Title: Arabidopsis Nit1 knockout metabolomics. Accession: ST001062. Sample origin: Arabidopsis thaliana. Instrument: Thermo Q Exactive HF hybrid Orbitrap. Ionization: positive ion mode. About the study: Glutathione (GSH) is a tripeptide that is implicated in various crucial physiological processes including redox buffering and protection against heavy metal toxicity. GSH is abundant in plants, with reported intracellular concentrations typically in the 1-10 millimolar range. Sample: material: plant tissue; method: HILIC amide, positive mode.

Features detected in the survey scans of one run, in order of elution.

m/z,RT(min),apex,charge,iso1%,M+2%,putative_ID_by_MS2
302.135,7.53,3.4e7,1,13,2,C12H20N3O6+
132.113,7.54,2.5e7,1,5,-,
115.087,7.54,9.5e6,1,6,-,C5H11N2O+
90.977,7.59,8.6e6,-,-,-,
90.977,7.61,5.6e6,-,-,-,
482.020,7.62,4.0e7,1,15,13,
196.046,7.62,4.0e7,1,6,8,C6H14NO2S2+
358.099,7.62,3.5e7,1,13,7,
460.038,7.62,2.3e7,-,-,-,
438.056,7.62,2.1e7,1,16,13,Glucoraphanin; C12H23NO10S3 [M+H]+
455.083,7.62,1.8e7,1,14,13,Glucoraphanin; C12H23NO10S3 [M+NH4]+
118.086,7.62,1.7e7,-,-,-,
380.081,7.62,1.1e7,-,-,-,C12H23NNaO7S2+
132.048,7.62,6.9e6,1,5,4,C5H10NOS+
178.036,7.62,6.1e6,1,6,11,sulforaphane; C6H11NOS2 [M+H]+
155.174,7.62,1.5e8,1,6,-,
70.065,7.62,6.4e6,-,-,-,
100.076,7.64,5.3e6,-,-,-,
116.071,7.64,2.3e8,1,0,-,
165.131,7.64,7.0e7,1,7,1,
117.074,7.64,1.2e7,1,3,-,
104.071,7.64,8.9e6,1,5,-,C4H10NO2+
130.086,7.64,6.5e6,1,5,-,C6H12NO2+
324.094,7.65,2.0e8,1,13,8,C12H22NO5S2+
321.116,7.65,4.1e7,1,13,2,
203.053,7.65,7.6e6,1,8,-,
70.065,7.66,7.4e6,1,5,-,
153.158,7.67,2.9e8,1,6,-,
152.152,7.67,8.2e6,-,-,-,
305.142,7.67,5.8e6,1,11,-,
233.063,7.68,3.3e7,1,7,1,
277.090,7.68,3.2e7,1,10,2,
74.097,7.69,5.6e6,1,5,-,
261.116,7.69,1.8e7,1,9,2,
217.090,7.70,1.9e7,1,8,1,
293.064,7.70,9.2e6,1,11,7,
249.037,7.71,5.0e6,1,7,7,
146.064,7.72,4.6e7,1,6,4,C6H12NOS+
88.076,7.72,6.4e6,1,6,-,
134.081,7.74,8.9e6,1,5,-,C5H12NO3+
310.078,7.77,3.2e7,1,12,8,
127.050,7.80,6.1e6,1,5,-,
270.097,7.83,1.0e8,1,13,1,C12H16NO6+
124.039,7.83,1.7e7,1,6,-,
134.081,7.83,7.8e6,1,5,-,C5H12NO3+
256.082,7.85,1.8e7,1,12,1,
292.133,7.86,6.4e6,1,10,4,C11H22N3O4S+
90.055,7.94,2.4e7,1,2,-,
100.076,7.94,7.7e6,-,-,-,
135.096,7.96,2.2e8,1,4,-,
90.055,7.97,2.0e8,1,0,-,
132.066,7.97,3.9e7,1,6,1,
93.074,7.97,2.9e7,1,4,-,
217.130,7.97,2.4e7,1,9,-,
91.058,7.97,6.8e6,1,14,-,
233.063,8.01,1.2e7,1,8,1,
161.092,8.04,2.2e7,1,6,-,
146.064,8.06,3.7e7,-,-,-,C6H12NOS+
307.100,8.06,3.6e7,1,11,2,
323.074,8.06,1.2e7,1,11,6,
413.055,8.06,1.0e7,1,13,7,
88.076,8.06,6.0e6,-,-,-,
263.074,8.07,2.7e7,1,9,2,
279.048,8.07,5.5e6,1,8,7,
130.050,8.08,5.7e6,1,5,-,
88.076,8.10,5.3e6,-,-,-,
129.066,8.11,2.1e7,1,6,-,C5H9N2O2+
74.060,8.11,6.2e6,-,-,-,
175.108,8.13,5.8e7,1,8,1,
233.064,8.13,1.1e7,-,-,-,
120.066,8.13,2.9e8,1,5,1,C4H10NO3+
206.103,8.13,1.0e8,1,9,30,C8H16NO5+
102.055,8.13,4.3e7,1,5,-,
74.060,8.13,2.1e7,1,3,-,
210.076,8.15,7.1e6,1,11,-,
205.119,8.15,7.0e6,1,9,-,C8H17N2O4+
173.092,8.16,5.0e6,1,10,-,
88.076,8.20,5.5e6,-,-,-,
146.064,8.21,2.9e7,-,-,-,C6H12NOS+
134.081,8.21,8.1e6,1,6,-,
124.039,8.23,2.4e7,1,11,-,
256.082,8.25,1.9e8,1,12,1,
124.039,8.25,4.4e7,1,6,-,
88.076,8.26,5.3e6,-,-,-,
142.098,8.27,1.5e7,1,6,1,Histidinol; C6H11N3O [M+H]+
76.039,8.27,1.1e7,1,2,-,
175.108,8.28,2.8e7,1,8,1,
381.080,8.29,1.1e7,1,14,-,
418.156,8.29,1.1e7,1,15,4,C14H28NO13+
305.135,8.30,4.9e7,1,12,2,C12H21N2O7+
247.129,8.30,7.1e6,1,10,-,
145.050,8.31,1.5e7,1,6,-,
147.077,8.31,6.9e6,-,-,-,
360.150,8.32,1.7e8,1,14,3,
325.113,8.32,2.0e7,1,13,3,
127.039,8.32,1.8e7,1,6,-,
85.029,8.32,1.5e7,1,5,-,
97.029,8.32,1.3e7,1,5,-,
180.087,8.32,7.6e6,1,7,-,
343.124,8.32,7.5e6,1,14,4,
163.060,8.32,6.9e6,1,7,-,
289.092,8.32,5.8e6,1,12,-,C12H17O8+
162.076,8.33,1.3e7,1,5,-,
292.133,8.34,6.1e6,1,13,5,C11H22N3O4S+
365.106,8.35,4.0e7,1,13,3,
568.188,8.35,7.0e6,1,25,6,C22H34NO16+
194.085,8.36,5.4e7,1,8,4,
226.071,8.36,8.1e6,1,12,-,C10H12NO5+
100.076,8.37,7.6e6,-,-,-,
256.129,8.38,1.3e7,1,11,1,C11H18N3O4+
293.117,8.38,9.0e6,1,12,5,C11H21N2O5S+
337.111,8.39,3.8e7,1,13,3,
332.156,8.39,8.5e6,1,11,2,C11H26NO10+
88.076,8.39,5.3e6,-,-,-,
360.187,8.39,5.2e6,1,13,2,
353.085,8.39,1.0e7,1,11,7,
191.103,8.40,4.3e7,1,8,1,
145.145,8.41,5.4e6,-,-,-,C6H17N4+
205.119,8.42,1.0e7,1,8,-,C8H17N2O4+
166.053,8.42,8.1e6,1,5,4,Methionine sulfoxide; C5H11NO3S [M+H]+
145.145,8.44,1.3e8,1,6,-,C6H17N4+
247.058,8.46,1.3e7,1,6,-,
104.107,8.46,6.4e6,-,-,-,C5H14NO+
393.127,8.46,5.3e6,1,19,-,
258.110,8.47,9.9e8,1,9,1,
147.076,8.47,9.7e8,1,6,1,
130.050,8.47,4.3e8,1,6,1,C5H8NO3+
84.045,8.47,4.5e7,1,5,-,
64.526,8.47,1.0e7,-,-,-,
148.074,8.47,7.1e6,-,-,-,
101.071,8.47,8.6e6,1,4,-,
515.214,8.48,1.2e7,1,18,3,C16H41N2O12P2+
104.107,8.48,7.8e6,1,3,-,C5H14NO+
135.081,8.48,7.1e6,-,-,-,
64.527,8.48,6.7e6,-,-,-,
152.108,8.49,1.9e7,1,6,-,
280.092,8.49,5.4e6,1,11,-,C8H20NO6P [M+Na]+
169.058,8.50,6.7e6,-,-,-,C5H10N2O3 [M+Na]+
84.045,8.50,2.8e7,-,-,-,
177.062,8.54,9.3e6,1,4,-,C4H8N4O4 [M+H]+
106.050,8.55,1.0e8,1,3,1,C3H7NO3 [M+H]+
131.053,8.55,8.4e6,-,-,-,
100.076,8.55,7.5e6,1,7,2,
60.045,8.55,7.2e6,1,5,-,
88.039,8.55,5.9e6,-,-,-,
199.044,8.56,1.0e7,1,4,-,
293.085,8.59,9.6e6,1,10,-,
87.055,8.60,2.1e7,1,4,-,
116.034,8.60,1.5e7,1,5,-,
133.061,8.61,3.9e8,1,5,1,
265.115,8.61,5.5e6,1,11,-,
155.043,8.62,3.9e7,1,5,-,
171.017,8.62,1.2e7,1,4,7,
84.045,8.62,8.3e6,-,-,-,
385.129,8.65,1.6e7,1,15,4,S-adenosylhomocysteine; C14H20N6O5S [M+H]+
151.079,8.65,1.3e7,-,-,-,
148.060,8.67,1.1e9,1,6,1,C5H9NO4 [M+H]+
130.050,8.67,1.9e8,1,3,1,C5H8NO3+
84.045,8.67,6.5e7,1,5,-,
102.055,8.67,4.0e7,1,4,-,
286.092,8.67,2.0e7,1,12,2,C12H16NO7+
151.079,8.67,1.6e7,1,5,-,
131.053,8.67,1.0e7,1,10,-,
170.042,8.67,7.2e6,1,3,-,
176.103,8.71,4.3e8,1,6,1,
159.077,8.71,1.5e8,1,7,1,C6H11N2O3+
113.071,8.71,1.1e7,1,5,-,C5H9N2O+
351.199,8.72,1.1e7,1,13,-,C12H27N6O6+
133.061,8.72,8.9e6,-,-,-,
198.085,8.72,2.6e7,1,5,-,
214.059,8.72,1.4e7,1,6,7,
146.064,8.73,2.0e7,-,-,-,C6H12NOS+
188.176,8.75,5.0e7,1,10,-,N1-Acetylspermidine; C9H21N3O [M+H]+
216.063,8.75,1.0e7,1,6,3,
88.076,8.75,5.5e6,-,-,-,
100.076,8.75,7.9e6,-,-,-,
217.155,8.77,6.2e6,1,11,-,C10H21N2O3+
170.093,8.78,6.8e6,1,7,-,
203.151,8.79,1.5e7,1,8,-,C8H19N4O2+
321.130,8.79,5.5e6,1,13,-,C12H21N2O8+
188.176,8.81,9.6e7,1,9,-,
131.129,8.83,1.4e9,1,0,-,C5H15N4+
114.103,8.83,9.4e7,1,5,-,
132.132,8.83,8.1e7,1,2,-,
132.126,8.83,2.1e7,1,6,-,
324.247,8.84,2.8e7,1,10,-,
72.081,8.84,9.4e6,1,5,-,
297.228,8.84,5.5e6,1,11,32,
203.151,8.87,1.1e7,1,7,-,C8H19N4O2+
100.076,8.89,7.8e6,-,-,-,
147.077,8.89,6.0e6,-,-,-,
88.076,8.89,5.0e6,-,-,-,
130.050,8.90,5.7e6,-,-,-,
161.140,8.92,7.0e6,1,6,-,C6H17N4O+
130.050,8.93,5.3e6,-,-,-,C5H8NO3+
174.160,8.96,4.9e7,1,9,-,C8H20N3O+
219.098,8.97,1.1e7,1,7,-,
308.091,8.99,1.2e8,1,11,4,
330.073,8.99,7.8e6,1,11,4,
251.070,9.01,6.2e6,1,8,5,gamma-Glutamylcysteine; C8H14N2O5S [M+H]+
